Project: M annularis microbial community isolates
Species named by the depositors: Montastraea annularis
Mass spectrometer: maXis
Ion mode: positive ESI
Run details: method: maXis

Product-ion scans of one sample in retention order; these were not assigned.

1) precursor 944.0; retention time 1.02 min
BEGIN PEAKS
* 272.5 -> 19
* 744.3 -> 38
* 795.8 -> 30
* 801.1 -> 23
* 825.6 -> 21
* 826.1 -> 23
* 875.3 -> 14
* 877.1 -> 31
* 927.6 -> 21
* 944.0 -> 100
END PEAKS

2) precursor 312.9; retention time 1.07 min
BEGIN PEAKS
* 222.9 -> 21
* 225.9 -> 24
* 228.1 -> 21
* 228.9 -> 21
* 240.9 -> 20
* 242.9 -> 20
* 251.9 -> 19
* 258.9 -> 53
* 266.9 -> 21
* 267.4 -> 20
* 269.9 -> 22
* 270.9 -> 20
* 276.9 -> 100
* 277.9 -> 42
* 280.9 -> 22
* 286.9 -> 19
* 287.4 -> 24
* 290.9 -> 36
* 292.9 -> 21
* 293.2 -> 25
* 294.4 -> 20
* 294.9 -> 97
* 295.9 -> 50
* 296.9 -> 21
* 297.0 -> 23
* 299.9 -> 41
* 300.9 -> 19
* 312.9 -> 67
END PEAKS

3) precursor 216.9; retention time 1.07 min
BEGIN PEAKS
* 97.9 -> 28
* 102.1 -> 27
* 134.0 -> 23
* 136.1 -> 31
* 150.5 -> 23
* 154.1 -> 28
* 155.3 -> 25
* 156.4 -> 27
* 166.9 -> 23
* 170.9 -> 26
* 174.0 -> 31
* 178.9 -> 25
* 180.0 -> 35
* 180.0 -> 24
* 181.1 -> 33
* 182.9 -> 66
* 183.2 -> 27
* 183.9 -> 30
* 187.5 -> 32
* 191.9 -> 28
* 192.4 -> 31
* 193.0 -> 37
* 193.0 -> 31
* 196.0 -> 24
* 196.4 -> 23
* 196.6 -> 28
* 200.9 -> 100
* 217.1 -> 25
END PEAKS

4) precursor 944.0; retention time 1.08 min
BEGIN PEAKS
* 495.8 -> 29
* 636.7 -> 5
* 645.8 -> 18
* 683.5 -> 23
* 719.2 -> 30
* 779.8 -> 16
* 784.3 -> 20
* 800.5 -> 18
* 819.1 -> 8
* 826.2 -> 17
* 827.6 -> 12
* 830.6 -> 9
* 843.7 -> 3
* 849.5 -> 14
* 851.6 -> 14
* 859.6 -> 14
* 864.6 -> 23
* 883.6 -> 19
* 912.6 -> 10
* 921.6 -> 16
* 944.0 -> 100
END PEAKS

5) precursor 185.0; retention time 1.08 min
BEGIN PEAKS
* 94.9 -> 57
* 97.0 -> 41
* 110.1 -> 42
* 113.0 -> 52
* 116.0 -> 52
* 119.0 -> 49
* 125.0 -> 42
* 125.2 -> 49
* 129.0 -> 63
* 134.0 -> 71
* 135.9 -> 44
* 137.4 -> 76
* 139.0 -> 51
* 143.0 -> 55
* 143.5 -> 46
* 144.0 -> 78
* 145.5 -> 100
* 152.0 -> 53
* 155.5 -> 47
* 159.0 -> 43
* 160.0 -> 43
* 164.0 -> 51
* 167.0 -> 90
* 168.1 -> 42
* 173.0 -> 44
* 173.6 -> 45
* 175.0 -> 47
* 184.9 -> 47
END PEAKS

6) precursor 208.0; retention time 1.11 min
BEGIN PEAKS
* 121.2 -> 46
* 123.0 -> 46
* 130.9 -> 42
* 139.0 -> 88
* 143.1 -> 43
* 143.9 -> 47
* 147.0 -> 45
* 148.0 -> 54
* 153.0 -> 47
* 153.9 -> 46
* 156.9 -> 51
* 158.1 -> 49
* 165.0 -> 46
* 165.0 -> 64
* 166.9 -> 49
* 167.0 -> 100
* 171.0 -> 43
* 175.9 -> 54
* 184.0 -> 43
* 185.0 -> 56
* 187.0 -> 46
* 188.0 -> 53
* 191.0 -> 45
* 191.9 -> 57
* 193.5 -> 43
* 195.0 -> 44
* 198.0 -> 46
* 203.0 -> 53
END PEAKS

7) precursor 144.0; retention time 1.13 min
BEGIN PEAKS
* 98.0 -> 24
* 98.0 -> 25
* 99.0 -> 11
* 101.9 -> 15
* 107.0 -> 23
* 109.2 -> 13
* 109.8 -> 11
* 112.5 -> 15
* 113.9 -> 18
* 116.0 -> 14
* 121.0 -> 26
* 122.0 -> 4
* 125.0 -> 23
* 125.5 -> 19
* 126.1 -> 19
* 132.0 -> 31
* 134.0 -> 100
* 134.5 -> 20
* 136.0 -> 17
* 144.0 -> 19
* 144.0 -> 17
END PEAKS

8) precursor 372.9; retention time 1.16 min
BEGIN PEAKS
* 134.9 -> 24
* 138.1 -> 22
* 156.3 -> 28
* 188.1 -> 22
* 201.1 -> 21
* 279.2 -> 27
* 291.9 -> 23
* 301.9 -> 23
* 308.2 -> 25
* 309.4 -> 23
* 310.2 -> 26
* 315.5 -> 26
* 316.0 -> 29
* 318.9 -> 23
* 330.0 -> 26
* 332.4 -> 28
* 336.5 -> 29
* 336.9 -> 33
* 339.9 -> 23
* 340.4 -> 25
* 348.9 -> 33
* 352.9 -> 23
* 353.9 -> 24
* 354.9 -> 100
* 355.9 -> 33
* 356.9 -> 42
* 359.2 -> 24
* 371.1 -> 23
END PEAKS

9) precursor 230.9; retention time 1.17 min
BEGIN PEAKS
* 96.9 -> 29
* 116.1 -> 29
* 163.0 -> 31
* 164.9 -> 31
* 165.9 -> 29
* 177.6 -> 32
* 178.0 -> 31
* 179.0 -> 35
* 181.9 -> 30
* 191.0 -> 34
* 191.9 -> 100
* 192.9 -> 30
* 193.0 -> 32
* 195.9 -> 34
* 197.5 -> 31
* 200.9 -> 34
* 203.0 -> 29
* 203.5 -> 29
* 205.9 -> 36
* 210.0 -> 35
* 215.0 -> 29
* 221.9 -> 59
* 222.1 -> 37
* 228.1 -> 38
* 228.1 -> 33
* 228.9 -> 30
* 229.1 -> 43
* 231.2 -> 69
END PEAKS

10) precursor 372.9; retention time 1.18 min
BEGIN PEAKS
* 107.2 -> 20
* 147.1 -> 23
* 171.0 -> 27
* 242.1 -> 19
* 260.4 -> 20
* 281.9 -> 25
* 293.1 -> 24
* 293.5 -> 22
* 302.9 -> 27
* 306.2 -> 24
* 306.9 -> 28
* 315.1 -> 26
* 315.8 -> 22
* 316.8 -> 27
* 318.9 -> 34
* 326.1 -> 28
* 328.9 -> 20
* 329.0 -> 20
* 336.9 -> 59
* 336.9 -> 21
* 338.4 -> 25
* 346.9 -> 21
* 348.9 -> 39
* 354.9 -> 100
* 362.2 -> 28
* 362.8 -> 23
* 366.7 -> 29
* 372.9 -> 46
END PEAKS

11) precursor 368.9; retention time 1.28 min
BEGIN PEAKS
* 147.1 -> 49
* 152.8 -> 48
* 193.9 -> 52
* 250.9 -> 65
* 257.9 -> 53
* 261.0 -> 51
* 287.4 -> 67
* 291.9 -> 55
* 293.9 -> 54
* 299.9 -> 48
* 302.3 -> 49
* 304.2 -> 51
* 309.9 -> 59
* 312.4 -> 49
* 316.9 -> 66
* 321.9 -> 70
* 325.2 -> 49
* 327.9 -> 49
* 329.6 -> 47
* 339.8 -> 46
* 351.0 -> 49
* 353.9 -> 52
* 354.9 -> 100
* 359.4 -> 47
* 359.9 -> 48
* 361.9 -> 63
* 366.9 -> 52
* 368.7 -> 57
END PEAKS

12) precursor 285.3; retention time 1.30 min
BEGIN PEAKS
* 154.0 -> 36
* 181.1 -> 33
* 192.2 -> 32
* 202.4 -> 40
* 213.9 -> 34
* 214.1 -> 42
* 215.1 -> 31
* 224.9 -> 39
* 226.9 -> 32
* 228.9 -> 38
* 230.0 -> 32
* 242.1 -> 38
* 244.9 -> 46
* 246.2 -> 31
* 248.6 -> 39
* 248.9 -> 36
* 251.9 -> 35
* 252.9 -> 36
* 253.4 -> 40
* 260.9 -> 100
* 261.4 -> 32
* 262.4 -> 31
* 262.9 -> 43
* 268.9 -> 32
* 269.9 -> 44
* 271.4 -> 34
* 273.1 -> 33
* 282.9 -> 36
END PEAKS

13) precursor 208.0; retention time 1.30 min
BEGIN PEAKS
* 109.1 -> 36
* 124.1 -> 30
* 139.0 -> 29
* 142.6 -> 34
* 143.0 -> 34
* 143.0 -> 29
* 148.9 -> 29
* 157.0 -> 34
* 165.0 -> 31
* 167.0 -> 51
* 168.9 -> 32
* 172.0 -> 32
* 174.4 -> 29
* 174.5 -> 34
* 176.0 -> 67
* 178.8 -> 27
* 184.1 -> 39
* 184.4 -> 34
* 185.0 -> 78
* 187.5 -> 29
* 191.9 -> 100
* 192.9 -> 29
* 193.5 -> 27
* 194.9 -> 30
* 196.9 -> 27
* 204.6 -> 34
* 206.0 -> 31
* 206.5 -> 29
END PEAKS

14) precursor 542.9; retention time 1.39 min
BEGIN PEAKS
* 166.1 -> 39
* 306.7 -> 41
* 312.4 -> 39
* 350.9 -> 46
* 374.8 -> 38
* 382.5 -> 44
* 399.2 -> 48
* 410.8 -> 78
* 411.9 -> 41
* 414.3 -> 47
* 428.8 -> 68
* 436.8 -> 40
* 442.7 -> 47
* 446.9 -> 53
* 448.9 -> 71
* 454.2 -> 48
* 464.9 -> 58
* 465.9 -> 56
* 479.7 -> 37
* 480.6 -> 41
* 482.8 -> 37
* 482.9 -> 74
* 498.5 -> 100
* 507.5 -> 42
* 507.5 -> 55
* 508.0 -> 41
* 508.5 -> 37
* 520.0 -> 40
END PEAKS

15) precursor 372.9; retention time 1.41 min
BEGIN PEAKS
* 131.1 -> 29
* 138.5 -> 28
* 221.9 -> 29
* 230.9 -> 30
* 240.9 -> 33
* 246.4 -> 29
* 266.9 -> 30
* 270.4 -> 33
* 286.9 -> 30
* 295.9 -> 30
* 313.7 -> 31
* 316.0 -> 27
* 318.9 -> 47
* 328.4 -> 27
* 332.9 -> 29
* 334.3 -> 33
* 335.9 -> 33
* 336.9 -> 86
* 337.9 -> 28
* 338.9 -> 33
* 346.9 -> 45
* 352.9 -> 38
* 353.4 -> 34
* 354.9 -> 100
* 355.9 -> 56
* 356.9 -> 44
* 370.7 -> 32
* 372.9 -> 43
END PEAKS

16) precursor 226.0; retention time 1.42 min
BEGIN PEAKS
* 101.9 -> 17
* 105.0 -> 19
* 105.2 -> 20
* 118.9 -> 18
* 122.1 -> 17
* 130.0 -> 19
* 134.9 -> 18
* 139.0 -> 17
* 164.9 -> 30
* 167.0 -> 31
* 168.0 -> 21
* 177.8 -> 17
* 182.9 -> 21
* 185.0 -> 100
* 189.1 -> 19
* 192.9 -> 21
* 194.1 -> 17
* 196.9 -> 19
* 198.2 -> 16
* 200.9 -> 32
* 201.1 -> 16
* 202.9 -> 19
* 203.4 -> 24
* 208.0 -> 38
* 215.4 -> 20
* 218.0 -> 19
* 223.6 -> 19
* 225.7 -> 20
END PEAKS

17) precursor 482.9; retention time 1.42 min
BEGIN PEAKS
* 192.3 -> 64
* 209.1 -> 48
* 222.1 -> 55
* 271.9 -> 42
* 301.9 -> 51
* 334.4 -> 44
* 336.2 -> 43
* 356.9 -> 51
* 357.8 -> 43
* 360.8 -> 50
* 368.4 -> 43
* 370.9 -> 45
* 377.5 -> 52
* 378.9 -> 57
* 390.9 -> 56
* 391.4 -> 47
* 393.8 -> 100
* 404.3 -> 42
* 405.9 -> 43
* 416.3 -> 61
* 419.0 -> 53
* 425.5 -> 53
* 426.8 -> 44
* 441.3 -> 42
* 442.8 -> 49
* 453.5 -> 46
* 465.8 -> 57
* 472.8 -> 49
END PEAKS

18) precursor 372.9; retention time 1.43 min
BEGIN PEAKS
* 258.9 -> 27
* 282.9 -> 23
* 282.9 -> 23
* 302.4 -> 21
* 302.9 -> 20
* 307.9 -> 31
* 308.8 -> 23
* 311.1 -> 22
* 315.9 -> 21
* 318.9 -> 57
* 319.9 -> 43
* 320.9 -> 20
* 327.9 -> 26
* 331.1 -> 24
* 332.9 -> 20
* 336.9 -> 50
* 337.4 -> 20
* 337.9 -> 22
* 346.9 -> 22
* 351.9 -> 34
* 352.0 -> 21
* 354.2 -> 22
* 354.9 -> 100
* 355.9 -> 50
* 356.9 -> 63
* 358.9 -> 27
* 370.1 -> 24
* 372.9 -> 31
END PEAKS

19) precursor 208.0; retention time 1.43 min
BEGIN PEAKS
* 98.0 -> 19
* 105.0 -> 20
* 122.8 -> 27
* 139.0 -> 23
* 139.9 -> 20
* 144.0 -> 22
* 147.0 -> 15
* 147.9 -> 18
* 156.9 -> 20
* 157.0 -> 41
* 165.0 -> 40
* 167.0 -> 33
* 168.9 -> 21
* 173.6 -> 17
* 175.0 -> 16
* 176.0 -> 26
* 177.1 -> 15
* 185.0 -> 100
* 185.5 -> 16
* 191.5 -> 16
* 191.9 -> 17
* 193.0 -> 27
* 194.0 -> 15
* 195.6 -> 20
* 203.0 -> 18
* 203.3 -> 17
* 204.1 -> 18
* 208.0 -> 20
END PEAKS

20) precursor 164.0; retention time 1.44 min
BEGIN PEAKS
* 98.0 -> 26
* 107.0 -> 38
* 116.0 -> 43
* 116.9 -> 30
* 118.9 -> 10
* 125.0 -> 100
* 125.2 -> 12
* 125.3 -> 11
* 125.5 -> 36
* 125.5 -> 7
* 126.0 -> 42
* 127.5 -> 22
* 134.0 -> 44
* 134.0 -> 5
* 134.7 -> 6
* 134.9 -> 20
* 139.6 -> 32
* 140.2 -> 34
* 143.0 -> 74
* 144.0 -> 30
* 146.0 -> 27
* 146.0 -> 20
* 148.0 -> 31
* 148.1 -> 20
* 153.0 -> 30
* 155.0 -> 36
* 164.0 -> 27
END PEAKS

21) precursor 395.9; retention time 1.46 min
BEGIN PEAKS
* 215.1 -> 49
* 219.1 -> 40
* 260.9 -> 46
* 264.9 -> 39
* 276.9 -> 47
* 291.0 -> 41
* 297.8 -> 44
* 306.1 -> 52
* 316.9 -> 44
* 330.4 -> 41
* 334.9 -> 50
* 335.4 -> 40
* 337.8 -> 57
* 339.3 -> 49
* 347.9 -> 40
* 348.8 -> 60
* 354.9 -> 92
* 360.6 -> 48
* 366.2 -> 45
* 366.9 -> 53
* 374.9 -> 40
* 375.9 -> 53
* 377.9 -> 100
* 379.4 -> 48
* 381.6 -> 41
* 382.5 -> 52
* 389.9 -> 40
* 395.9 -> 45
END PEAKS

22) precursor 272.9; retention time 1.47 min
BEGIN PEAKS
* 140.9 -> 24
* 171.2 -> 31
* 176.9 -> 26
* 187.1 -> 24
* 194.9 -> 24
* 198.9 -> 36
* 205.9 -> 29
* 212.9 -> 84
* 214.9 -> 42
* 215.4 -> 25
* 216.9 -> 71
* 220.1 -> 25
* 230.9 -> 53
* 232.9 -> 30
* 233.9 -> 35
* 235.0 -> 100
* 237.4 -> 41
* 239.4 -> 24
* 240.0 -> 36
* 240.9 -> 32
* 244.2 -> 32
* 244.9 -> 27
* 252.9 -> 25
* 253.0 -> 94
* 258.0 -> 80
* 259.9 -> 24
* 263.1 -> 29
* 272.9 -> 24
END PEAKS

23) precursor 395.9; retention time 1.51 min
BEGIN PEAKS
* 169.1 -> 53
* 245.9 -> 70
* 254.9 -> 58
* 270.4 -> 54
* 273.9 -> 56
* 284.5 -> 58
* 292.8 -> 61
* 309.2 -> 54
* 311.3 -> 57
* 316.0 -> 57
* 318.8 -> 63
* 320.1 -> 56
* 320.9 -> 73
* 326.9 -> 59
* 327.0 -> 68
* 330.9 -> 60
* 343.5 -> 62
* 346.9 -> 54
* 354.9 -> 100
* 356.9 -> 63
* 366.9 -> 63
* 368.9 -> 67
* 370.1 -> 60
* 372.9 -> 88
* 374.9 -> 67
* 378.9 -> 89
* 386.4 -> 70
* 395.9 -> 88
END PEAKS

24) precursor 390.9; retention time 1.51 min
BEGIN PEAKS
* 168.1 -> 47
* 189.1 -> 39
* 272.7 -> 41
* 290.9 -> 48
* 300.9 -> 40
* 308.9 -> 47
* 310.6 -> 42
* 310.8 -> 39
* 319.5 -> 46
* 319.8 -> 47
* 330.9 -> 49
* 339.5 -> 48
* 340.4 -> 44
* 341.9 -> 50
* 346.9 -> 42
* 353.5 -> 41
* 353.9 -> 38
* 359.9 -> 49
* 364.8 -> 38
* 364.9 -> 42
* 368.0 -> 44
* 368.1 -> 43
* 372.9 -> 100
* 376.5 -> 50
* 377.9 -> 38
* 378.4 -> 44
* 380.2 -> 41
* 391.2 -> 51
END PEAKS

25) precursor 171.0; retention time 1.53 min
BEGIN PEAKS
* 107.9 -> 20
* 116.9 -> 19
* 119.0 -> 33
* 128.5 -> 21
* 129.0 -> 35
* 130.0 -> 26
* 130.5 -> 5
* 130.7 -> 19
* 132.9 -> 15
* 134.8 -> 18
* 134.9 -> 100
* 137.0 -> 20
* 140.5 -> 30
* 141.0 -> 30
* 144.0 -> 20
* 145.5 -> 24
* 147.5 -> 23
* 148.0 -> 25
* 150.0 -> 9
* 153.0 -> 54
* 154.9 -> 30
* 159.0 -> 26
* 166.5 -> 29
* 171.0 -> 21
* 171.1 -> 23
* 171.1 -> 20
END PEAKS

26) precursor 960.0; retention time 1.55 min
BEGIN PEAKS
* 134.8 -> 11
* 557.9 -> 2
* 704.7 -> 11
* 715.3 -> 19
* 777.0 -> 12
* 799.0 -> 17
* 813.2 -> 5
* 852.1 -> 8
* 856.6 -> 18
* 862.6 -> 15
* 865.0 -> 6
* 915.2 -> 12
* 918.6 -> 11
* 919.6 -> 13
* 923.0 -> 8
* 926.6 -> 12
* 938.7 -> 15
* 946.9 -> 7
* 956.1 -> 8
* 957.9 -> 13
* 960.0 -> 100
* 960.1 -> 17
END PEAKS

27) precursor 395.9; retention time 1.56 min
BEGIN PEAKS
* 116.6 -> 45
* 151.0 -> 51
* 270.9 -> 47
* 274.9 -> 44
* 297.6 -> 42
* 302.3 -> 49
* 303.8 -> 48
* 308.4 -> 46
* 308.9 -> 42
* 308.9 -> 46
* 314.4 -> 45
* 318.9 -> 61
* 323.8 -> 47
* 325.9 -> 42
* 336.4 -> 58
* 336.9 -> 99
* 340.9 -> 47
* 351.2 -> 53
* 354.9 -> 69
* 357.4 -> 48
* 358.4 -> 51
* 361.8 -> 45
* 363.3 -> 42
* 368.9 -> 53
* 370.3 -> 43
* 377.9 -> 100
* 391.3 -> 42
* 395.9 -> 97
END PEAKS

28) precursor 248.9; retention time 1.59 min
BEGIN PEAKS
* 136.1 -> 55
* 136.9 -> 45
* 160.9 -> 47
* 173.5 -> 58
* 178.9 -> 86
* 180.9 -> 46
* 182.0 -> 44
* 190.9 -> 51
* 191.9 -> 100
* 194.5 -> 62
* 196.9 -> 42
* 198.9 -> 59
* 200.4 -> 42
* 200.9 -> 96
* 201.4 -> 52
* 206.0 -> 49
* 209.9 -> 44
* 212.5 -> 45
* 212.9 -> 74
* 214.9 -> 47
* 216.9 -> 42
* 223.4 -> 59
* 228.9 -> 48
* 231.9 -> 44
* 234.9 -> 60
* 237.0 -> 48
* 246.9 -> 48
* 248.9 -> 43
END PEAKS

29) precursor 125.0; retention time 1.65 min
BEGIN PEAKS
* 103.4 -> 65
* 107.9 -> 37
* 125.0 -> 100
END PEAKS

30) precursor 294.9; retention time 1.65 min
BEGIN PEAKS
* 117.4 -> 40
* 198.4 -> 40
* 212.9 -> 54
* 214.2 -> 54
* 214.9 -> 87
* 232.9 -> 100
* 233.1 -> 53
* 233.1 -> 43
* 233.9 -> 47
* 237.9 -> 46
* 240.4 -> 55
* 243.4 -> 41
* 245.9 -> 42
* 249.6 -> 42
* 251.9 -> 49
* 254.9 -> 54
* 257.0 -> 49
* 257.4 -> 41
* 258.9 -> 44
* 260.0 -> 54
* 261.4 -> 43
* 275.4 -> 49
* 276.9 -> 61
* 281.1 -> 47
* 289.9 -> 50
* 292.9 -> 48
* 293.2 -> 51
* 294.9 -> 52
END PEAKS
